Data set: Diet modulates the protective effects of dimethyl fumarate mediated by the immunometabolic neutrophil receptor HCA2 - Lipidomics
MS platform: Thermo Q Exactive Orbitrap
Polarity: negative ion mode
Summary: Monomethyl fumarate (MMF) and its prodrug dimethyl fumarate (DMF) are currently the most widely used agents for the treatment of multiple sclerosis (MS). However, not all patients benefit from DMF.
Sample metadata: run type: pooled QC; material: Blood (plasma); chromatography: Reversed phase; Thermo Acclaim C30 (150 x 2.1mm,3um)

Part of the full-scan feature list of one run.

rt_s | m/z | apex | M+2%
545 | 257.748 | 5.7e5 | -
545 | 1551.099 | 5.4e5 | -
545 | 257.525 | 4.8e5 | -
545 | 2332.684 | 4.7e5 | -
545 | 279.233 | 4.5e5 | -
545 | 884.566 | 4.3e5 | -
545 | 1618.096 | 3.9e5 | -
545 | 390.032 | 2.4e5 | -
545 | 2309.651 | 2.3e5 | -
545 | 257.629 | 1.9e5 | -
548 | 689.560 | 4.7e5 | -
548 | 1604.136 | 2.1e5 | -
548 | 260.415 | 1.3e5 | -
552 | 834.565 | 6.4e5 | -
552 | 1696.095 | 5.9e5 | 48
552 | 293.176 | 3.6e5 | -
552 | 2454.652 | 3.6e5 | -
552 | 2335.675 | 2.5e5 | -
552 | 810.527 | 2.4e5 | -
552 | 1668.123 | 2.2e5 | -
555 | 843.596 | 6.2e5 | -
555 | 819.549 | 6.0e5 | -
555 | 872.600 | 2.6e5 | -
555 | 769.504 | 2.3e5 | -
555 | 2307.659 | 2.1e5 | -
555 | 2402.667 | 1.5e5 | -
559 | 2395.714 | 6.5e5 | 74
559 | 818.545 | 5.4e5 | -
559 | 814.561 | 4.6e5 | -
559 | 2505.673 | 4.2e5 | 91
559 | 2479.658 | 3.9e5 | 105
559 | 2463.706 | 3.5e5 | 80
559 | 2280.644 | 3.3e5 | -
559 | 1577.112 | 2.6e5 | -
559 | 2441.702 | 2.6e5 | -
559 | 2548.651 | 2.2e5 | -
559 | 2483.671 | 1.6e5 | -
562 | 1548.101 | 6.1e5 | -
562 | 1790.099 | 4.4e5 | 61
562 | 1619.102 | 3.7e5 | -
